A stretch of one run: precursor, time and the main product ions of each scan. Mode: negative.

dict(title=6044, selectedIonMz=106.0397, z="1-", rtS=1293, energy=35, mz=[106.040, 79.029, 65.013, 64.018], intensity=[100, 1, 16, 11])

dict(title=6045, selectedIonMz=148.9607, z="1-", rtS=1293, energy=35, mz=[148.961, 106.040, 74.993], intensity=[100, 5, 59])

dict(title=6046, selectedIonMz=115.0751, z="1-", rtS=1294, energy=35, mz=[115.075, 89.013, 85.989, 74.993, 73.039, 71.049, 71.013, 65.013, 64.018, 59.013], intensity=[100, 9, 4, 47, 32, 13, 9, 6, 8, 6])

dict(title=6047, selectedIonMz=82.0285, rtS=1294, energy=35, mz=[82.029, 66.009, 65.997, 65.013, 64.018, 55.018], intensity=[100, 4, 11, 1, 6, 1])

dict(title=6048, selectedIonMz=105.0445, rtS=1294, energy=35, mz=[105.045, 78.034, 76.990, 65.013, 64.018], intensity=[100, 3, 2, 6, 25])

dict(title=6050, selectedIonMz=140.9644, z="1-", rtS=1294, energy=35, mz=[74.993, 63.961], intensity=[100, 6])

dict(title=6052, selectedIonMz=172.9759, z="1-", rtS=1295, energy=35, mz=[172.976, 154.959, 154.947, 146.035, 132.983, 132.056, 119.024, 90.970, 74.993, 65.013], intensity=[90, 21, 6, 14, 100, 13, 7, 13, 47, 8])

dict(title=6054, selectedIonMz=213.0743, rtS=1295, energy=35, mz=[213.078, 149.116, 147.100, 142.004, 141.001, 136.043, 93.053, 92.049, 64.969, 63.961], intensity=[100, 12, 8, 4, 3, 3, 3, 3, 21, 9])

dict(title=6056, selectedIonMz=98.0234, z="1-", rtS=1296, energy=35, mz=[98.024, 96.061, 85.101, 80.024, 70.029, 66.009, 54.987], intensity=[100, 1, 2, 4, 3, 3, 1])

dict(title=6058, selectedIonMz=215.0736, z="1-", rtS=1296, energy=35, mz=[215.074, 174.940, 149.116, 148.961, 147.100, 144.008, 144.000, 142.996, 66.965, 65.957], intensity=[100, 4, 13, 18, 8, 4, 5, 4, 22, 10])

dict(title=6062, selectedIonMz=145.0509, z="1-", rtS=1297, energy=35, mz=[145.051, 118.040, 91.029, 77.013, 65.013], intensity=[42, 100, 5, 11, 6])

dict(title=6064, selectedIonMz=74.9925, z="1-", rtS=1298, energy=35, mz=[74.993], intensity=[100])

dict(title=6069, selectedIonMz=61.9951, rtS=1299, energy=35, mz=[61.995, 61.987, 60.992], intensity=[51, 100, 1])

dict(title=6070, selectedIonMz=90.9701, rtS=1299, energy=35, mz=[90.970, 88.062, 82.916, 80.106, 74.990, 65.013, 64.018, 64.006, 59.966, 50.002], intensity=[100, 1, 1, 1, 10, 1, 3, 1, 1, 14])

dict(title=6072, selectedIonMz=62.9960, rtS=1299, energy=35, mz=[62.996], intensity=[100])

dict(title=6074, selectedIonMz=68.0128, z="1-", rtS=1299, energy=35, mz=[68.013, 65.997, 50.002], intensity=[100, 3, 37])

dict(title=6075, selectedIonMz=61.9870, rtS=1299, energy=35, mz=[61.995, 61.987, 60.992], intensity=[51, 100, 1])

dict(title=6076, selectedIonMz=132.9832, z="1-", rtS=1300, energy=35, mz=[132.983, 106.040, 93.000, 92.032, 92.024, 91.029, 82.040, 74.993, 67.029, 65.013], intensity=[100, 4, 3, 1, 1, 5, 1, 9, 2, 3])

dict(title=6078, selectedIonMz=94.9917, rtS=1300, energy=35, mz=[94.992, 76.969], intensity=[68, 100])

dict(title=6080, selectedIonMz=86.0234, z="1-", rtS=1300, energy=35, mz=[86.024, 70.057, 68.065, 68.013], intensity=[100, 3, 3, 6])

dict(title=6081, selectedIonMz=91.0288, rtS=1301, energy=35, mz=[91.029, 74.990, 73.088, 73.049, 64.018, 59.966, 50.002], intensity=[100, 24, 1, 1, 3, 2, 24])

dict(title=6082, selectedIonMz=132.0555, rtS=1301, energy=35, mz=[132.056, 105.045, 91.029, 81.045, 74.993, 67.029, 65.013, 64.018], intensity=[94, 35, 100, 22, 11, 72, 17, 6])

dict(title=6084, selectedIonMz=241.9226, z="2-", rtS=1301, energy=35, mz=[241.923, 229.433, 228.944, 228.933, 224.960, 216.443, 215.943, 202.954, 175.975, 74.993], intensity=[100, 22, 17, 73, 14, 17, 54, 24, 15, 74])

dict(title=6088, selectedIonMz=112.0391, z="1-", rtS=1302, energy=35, mz=[112.039, 83.075, 76.924, 75.915, 71.878, 70.029, 68.013, 67.029, 63.958, 61.088], intensity=[100, 19, 15, 16, 13, 32, 40, 17, 16, 14])

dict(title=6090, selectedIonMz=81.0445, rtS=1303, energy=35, mz=[81.045, 65.013, 64.018], intensity=[100, 17, 5])

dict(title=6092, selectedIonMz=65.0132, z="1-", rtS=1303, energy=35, mz=[65.013, 64.005], intensity=[100, 2])

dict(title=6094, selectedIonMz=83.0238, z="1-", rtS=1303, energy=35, mz=[83.024, 65.997, 65.013, 56.000], intensity=[100, 1, 2, 1])

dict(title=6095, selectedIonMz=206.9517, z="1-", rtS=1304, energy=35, mz=[206.952, 188.941, 132.983, 74.992], intensity=[100, 1, 7, 1])

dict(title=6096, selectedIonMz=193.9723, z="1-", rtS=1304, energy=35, mz=[193.972, 191.974, 136.939, 131.974, 109.039, 94.130, 81.045, 75.959, 65.013, 61.987], intensity=[100, 4, 2, 2, 2, 2, 2, 2, 2, 4])

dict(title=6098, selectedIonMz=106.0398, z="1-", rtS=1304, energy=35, mz=[106.040, 79.029, 65.013, 64.018], intensity=[100, 1, 17, 11])

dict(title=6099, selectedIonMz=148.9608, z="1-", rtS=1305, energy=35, mz=[148.961, 106.040, 74.993], intensity=[100, 6, 58])

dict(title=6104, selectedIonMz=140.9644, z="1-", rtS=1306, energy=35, mz=[99.055, 74.993, 63.961], intensity=[4, 100, 6])

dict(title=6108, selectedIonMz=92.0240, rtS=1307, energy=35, mz=[92.024, 65.013, 50.002], intensity=[56, 100, 6])

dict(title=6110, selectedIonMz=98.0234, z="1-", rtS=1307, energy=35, mz=[98.023, 87.874, 81.954, 80.024, 80.013, 79.908, 70.028, 68.013, 66.008], intensity=[100, 2, 2, 3, 2, 1, 3, 2, 4])

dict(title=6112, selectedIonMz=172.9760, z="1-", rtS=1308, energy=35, mz=[172.976, 154.959, 154.947, 146.035, 132.983, 132.056, 91.029, 90.970, 74.993, 65.013], intensity=[81, 21, 6, 10, 100, 10, 6, 11, 48, 8])

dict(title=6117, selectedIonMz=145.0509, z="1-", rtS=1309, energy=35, mz=[145.051, 118.040, 104.024, 77.013, 65.013, 64.018], intensity=[48, 100, 5, 8, 6, 5])

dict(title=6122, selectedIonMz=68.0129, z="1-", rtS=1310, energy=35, mz=[68.013, 65.997, 50.002], intensity=[100, 3, 36])

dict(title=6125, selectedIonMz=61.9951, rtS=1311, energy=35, mz=[61.995, 61.987, 60.992], intensity=[54, 100, 1])

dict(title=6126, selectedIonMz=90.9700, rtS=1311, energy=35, mz=[90.970, 74.990, 64.018, 64.006, 59.966, 50.002], intensity=[100, 12, 2, 1, 1, 12])

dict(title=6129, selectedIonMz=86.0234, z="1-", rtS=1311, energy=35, mz=[86.024, 78.947, 59.012, 58.029], intensity=[100, 3, 2, 3])

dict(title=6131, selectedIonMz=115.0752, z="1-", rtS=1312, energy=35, mz=[115.075, 95.065, 89.013, 74.993, 73.039, 71.049, 71.013, 59.013, 58.029], intensity=[100, 3, 10, 44, 32, 21, 8, 5, 6])

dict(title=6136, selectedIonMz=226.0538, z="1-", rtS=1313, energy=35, mz=[226.054, 216.937, 199.062, 156.012, 141.000, 92.049, 57.033], intensity=[55, 7, 5, 100, 23, 11, 90])

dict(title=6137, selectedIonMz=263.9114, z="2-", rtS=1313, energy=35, mz=[263.912, 259.927, 259.428, 250.923, 250.909, 250.412, 237.932, 237.921, 224.942, 215.938], intensity=[32, 69, 35, 66, 44, 30, 71, 32, 100, 37])

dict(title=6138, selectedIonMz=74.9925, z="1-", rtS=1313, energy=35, mz=[74.993], intensity=[100])

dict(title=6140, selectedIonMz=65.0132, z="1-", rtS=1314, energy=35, mz=[65.013, 64.005], intensity=[100, 2])

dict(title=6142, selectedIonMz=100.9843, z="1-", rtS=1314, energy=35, mz=[74.995, 74.993, 60.992, 58.029, 56.995, 55.910], intensity=[13, 75, 29, 100, 46, 16])

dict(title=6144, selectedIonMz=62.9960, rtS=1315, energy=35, mz=[62.996], intensity=[100])

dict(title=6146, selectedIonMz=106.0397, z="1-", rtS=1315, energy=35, mz=[106.040, 79.029, 65.013, 64.018], intensity=[100, 1, 15, 11])

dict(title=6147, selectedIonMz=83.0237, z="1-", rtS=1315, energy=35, mz=[83.024, 68.000, 65.013], intensity=[100, 1, 2])

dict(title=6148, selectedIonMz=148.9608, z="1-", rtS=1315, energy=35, mz=[148.961, 106.040, 74.993], intensity=[100, 7, 56])

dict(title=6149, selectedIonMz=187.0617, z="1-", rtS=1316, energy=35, mz=[174.940, 162.066, 148.961, 148.051, 147.067, 132.983, 120.055, 106.040, 74.993, 65.013], intensity=[10, 12, 100, 10, 14, 13, 9, 13, 22, 10])

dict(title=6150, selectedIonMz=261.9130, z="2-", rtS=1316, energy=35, mz=[428.884, 271.419, 270.918, 261.914, 258.429, 257.929, 248.924, 244.938, 235.932, 74.993], intensity=[18, 22, 29, 71, 31, 100, 20, 27, 33, 31])

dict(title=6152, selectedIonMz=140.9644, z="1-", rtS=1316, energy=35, mz=[99.055, 74.993, 63.961], intensity=[4, 100, 5])

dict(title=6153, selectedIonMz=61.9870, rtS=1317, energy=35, mz=[61.995, 61.987, 60.992], intensity=[53, 100, 1])

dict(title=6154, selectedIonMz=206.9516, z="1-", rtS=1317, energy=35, mz=[206.952, 132.983, 74.993], intensity=[100, 6, 2])

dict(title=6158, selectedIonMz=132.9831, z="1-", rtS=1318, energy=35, mz=[132.983, 106.040, 105.044, 93.000, 92.032, 91.029, 82.040, 74.993, 67.029, 65.013], intensity=[100, 5, 1, 3, 1, 5, 1, 9, 2, 6])

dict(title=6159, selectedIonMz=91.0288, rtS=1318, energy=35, mz=[91.029, 77.100, 74.990, 65.013, 64.018, 57.936, 50.002], intensity=[100, 1, 18, 3, 5, 1, 25])

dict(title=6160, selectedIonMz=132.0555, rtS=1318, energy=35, mz=[132.056, 105.045, 91.029, 81.045, 77.013, 74.993, 67.029, 65.013, 64.018, 50.002], intensity=[96, 34, 100, 20, 4, 13, 64, 16, 8, 6])

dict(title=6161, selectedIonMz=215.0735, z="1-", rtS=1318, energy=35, mz=[215.074, 174.940, 149.115, 148.961, 147.100, 144.000, 142.996, 93.053, 66.965, 65.957], intensity=[100, 5, 12, 20, 9, 5, 4, 4, 21, 12])

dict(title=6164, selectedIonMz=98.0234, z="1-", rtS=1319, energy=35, mz=[98.023, 80.024, 80.013, 70.029, 68.013, 66.009, 63.996, 62.064, 60.090], intensity=[100, 3, 3, 4, 2, 5, 2, 1, 2])

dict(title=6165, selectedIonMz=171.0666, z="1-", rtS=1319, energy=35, mz=[171.067, 144.056, 130.040, 129.045, 117.045, 106.040, 105.045, 89.013, 81.044, 65.013], intensity=[100, 52, 23, 12, 7, 9, 31, 28, 10, 45])

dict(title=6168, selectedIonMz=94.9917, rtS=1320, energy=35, mz=[94.992, 76.969], intensity=[66, 100])

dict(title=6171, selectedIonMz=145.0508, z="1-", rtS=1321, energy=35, mz=[145.051, 118.040, 104.024, 77.013, 65.013, 64.018], intensity=[49, 100, 4, 13, 9, 6])

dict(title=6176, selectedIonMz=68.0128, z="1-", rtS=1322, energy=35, mz=[68.013, 65.997, 50.002], intensity=[100, 3, 36])

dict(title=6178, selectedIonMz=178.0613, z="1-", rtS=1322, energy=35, mz=[178.061, 151.051, 137.035, 136.051, 119.024, 109.040, 82.040, 65.997, 65.013, 61.987], intensity=[100, 50, 36, 63, 38, 46, 63, 46, 37, 38])

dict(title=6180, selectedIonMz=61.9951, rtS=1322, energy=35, mz=[61.995, 61.987, 60.992], intensity=[51, 100, 1])

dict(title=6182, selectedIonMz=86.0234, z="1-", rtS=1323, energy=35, mz=[86.024, 84.408, 73.642, 73.325, 68.013, 66.571, 62.172, 59.094, 58.029, 55.431], intensity=[100, 3, 2, 2, 5, 2, 2, 3, 4, 2])

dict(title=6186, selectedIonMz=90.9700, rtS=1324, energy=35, mz=[90.970, 76.048, 74.990, 65.013, 64.018, 64.005, 60.079, 50.002], intensity=[100, 1, 12, 1, 2, 1, 1, 12])

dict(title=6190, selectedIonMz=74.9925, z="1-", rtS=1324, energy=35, mz=[74.993], intensity=[100])

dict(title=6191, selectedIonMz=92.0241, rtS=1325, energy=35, mz=[92.024, 65.013, 50.002], intensity=[62, 100, 7])

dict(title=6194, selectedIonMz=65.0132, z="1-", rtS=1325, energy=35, mz=[65.013, 64.005], intensity=[100, 2])

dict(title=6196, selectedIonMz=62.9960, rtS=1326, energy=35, mz=[62.996], intensity=[100])

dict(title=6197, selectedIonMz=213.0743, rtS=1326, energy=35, mz=[213.078, 149.115, 147.100, 142.004, 141.001, 136.043, 93.053, 92.049, 64.969, 63.961], intensity=[100, 12, 7, 5, 4, 3, 4, 3, 21, 10])

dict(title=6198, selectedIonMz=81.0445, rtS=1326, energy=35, mz=[81.045, 65.013, 64.018], intensity=[100, 17, 5])

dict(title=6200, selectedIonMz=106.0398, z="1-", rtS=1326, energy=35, mz=[106.040, 79.029, 65.013, 64.018], intensity=[100, 1, 15, 10])

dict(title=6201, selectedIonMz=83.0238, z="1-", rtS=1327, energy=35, mz=[83.024, 68.000, 65.013], intensity=[100, 1, 2])

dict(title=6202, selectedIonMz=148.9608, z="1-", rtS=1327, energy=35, mz=[148.961, 106.040, 74.993], intensity=[100, 6, 54])

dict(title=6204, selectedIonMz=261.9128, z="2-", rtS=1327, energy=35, mz=[270.918, 261.913, 258.429, 257.929, 248.923, 244.938, 235.933, 231.949, 74.993, 60.992], intensity=[47, 60, 33, 100, 17, 27, 32, 17, 31, 15])

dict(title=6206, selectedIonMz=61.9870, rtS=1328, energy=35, mz=[61.995, 61.987, 60.992], intensity=[53, 100, 1])

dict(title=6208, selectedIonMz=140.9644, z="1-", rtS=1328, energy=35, mz=[74.993, 63.961], intensity=[100, 8])

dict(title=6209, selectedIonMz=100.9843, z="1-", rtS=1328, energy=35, mz=[84.950, 83.008, 74.993, 60.992, 58.029, 57.033, 56.995], intensity=[13, 15, 74, 31, 100, 22, 43])

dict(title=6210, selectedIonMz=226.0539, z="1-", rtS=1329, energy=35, mz=[226.054, 199.062, 156.012, 141.001, 92.049, 57.033], intensity=[54, 5, 100, 28, 8, 83])

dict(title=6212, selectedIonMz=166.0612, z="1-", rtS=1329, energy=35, mz=[139.050, 124.051, 109.040, 98.023, 97.039, 82.040, 81.045, 80.964, 79.956, 67.029], intensity=[9, 27, 11, 8, 19, 15, 14, 7, 100, 8])

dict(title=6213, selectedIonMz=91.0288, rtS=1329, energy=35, mz=[91.029, 74.990, 67.998, 65.013, 64.018, 64.005, 61.944, 59.966, 51.002, 50.002], intensity=[100, 21, 1, 3, 4, 2, 1, 2, 1, 20])

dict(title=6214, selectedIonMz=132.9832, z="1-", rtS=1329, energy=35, mz=[132.983, 106.040, 105.045, 93.000, 92.024, 91.029, 82.040, 74.993, 65.013, 64.018], intensity=[100, 5, 1, 3, 1, 5, 2, 9, 5, 1])

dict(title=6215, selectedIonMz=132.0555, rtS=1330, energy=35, mz=[132.056, 105.045, 91.029, 81.045, 74.993, 67.029, 65.013, 64.018, 50.002], intensity=[87, 27, 100, 18, 9, 58, 14, 7, 5])

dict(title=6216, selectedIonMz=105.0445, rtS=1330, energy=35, mz=[105.045, 78.034, 65.013, 64.018], intensity=[100, 2, 6, 25])

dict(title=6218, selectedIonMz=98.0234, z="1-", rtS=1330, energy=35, mz=[98.024, 80.024, 80.013, 70.029, 66.009], intensity=[100, 2, 5, 5, 7])

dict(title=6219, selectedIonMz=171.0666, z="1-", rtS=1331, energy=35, mz=[171.067, 144.056, 144.019, 130.040, 129.045, 106.040, 105.045, 89.013, 81.045, 65.013], intensity=[100, 43, 6, 22, 12, 7, 23, 22, 8, 43])

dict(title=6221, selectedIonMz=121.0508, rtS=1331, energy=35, mz=[121.051, 106.016, 94.992, 94.040, 94.029, 93.033, 91.029, 79.029, 65.997, 65.013], intensity=[100, 4, 94, 7, 16, 8, 10, 11, 11, 12])

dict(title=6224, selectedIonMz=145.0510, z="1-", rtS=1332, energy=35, mz=[145.051, 118.040, 104.024, 77.013, 65.013, 64.018], intensity=[50, 100, 4, 9, 8, 4])

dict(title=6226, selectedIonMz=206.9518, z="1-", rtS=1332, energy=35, mz=[206.952, 132.983, 74.992], intensity=[100, 6, 1])

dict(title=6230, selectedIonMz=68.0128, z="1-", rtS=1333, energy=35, mz=[68.013, 65.997, 50.002], intensity=[100, 3, 36])

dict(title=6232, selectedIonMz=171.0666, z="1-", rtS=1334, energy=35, mz=[154.959, 146.035, 132.983, 132.056, 119.024, 106.040, 91.029, 90.970, 74.993, 65.013], intensity=[25, 19, 100, 18, 11, 7, 7, 13, 46, 13])

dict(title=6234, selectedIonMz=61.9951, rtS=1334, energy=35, mz=[61.995, 61.987, 60.992], intensity=[53, 100, 1])

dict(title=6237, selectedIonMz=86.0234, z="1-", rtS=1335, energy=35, mz=[86.023, 75.911, 73.049, 70.060, 68.013, 59.886], intensity=[100, 2, 2, 2, 4, 2])

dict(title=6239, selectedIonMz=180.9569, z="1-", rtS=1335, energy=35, mz=[158.975, 154.040, 140.965, 82.040, 74.993], intensity=[16, 4, 45, 5, 100])

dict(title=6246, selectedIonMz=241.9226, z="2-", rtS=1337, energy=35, mz=[330.914, 250.939, 241.922, 229.433, 228.944, 228.933, 216.444, 215.943, 202.953, 74.993], intensity=[16, 15, 100, 28, 14, 67, 22, 29, 13, 89])

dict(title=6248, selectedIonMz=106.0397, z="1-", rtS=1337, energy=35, mz=[106.040, 79.029, 65.013, 64.018], intensity=[100, 1, 16, 10])

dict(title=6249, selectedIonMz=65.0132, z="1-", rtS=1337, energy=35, mz=[65.013, 64.005], intensity=[100, 2])

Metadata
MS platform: Q Exactive
This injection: time: 0 hours; dose: 90 nM; method: HILIC negative mode DDA; material: marine particulate matter on filter; treatment: 13C7,15N-labelled homarine; setting: Puget Sound seawater, 8 m depth, summer; latitude and longitude as deposited: 48.15 N, 123.01 W
Data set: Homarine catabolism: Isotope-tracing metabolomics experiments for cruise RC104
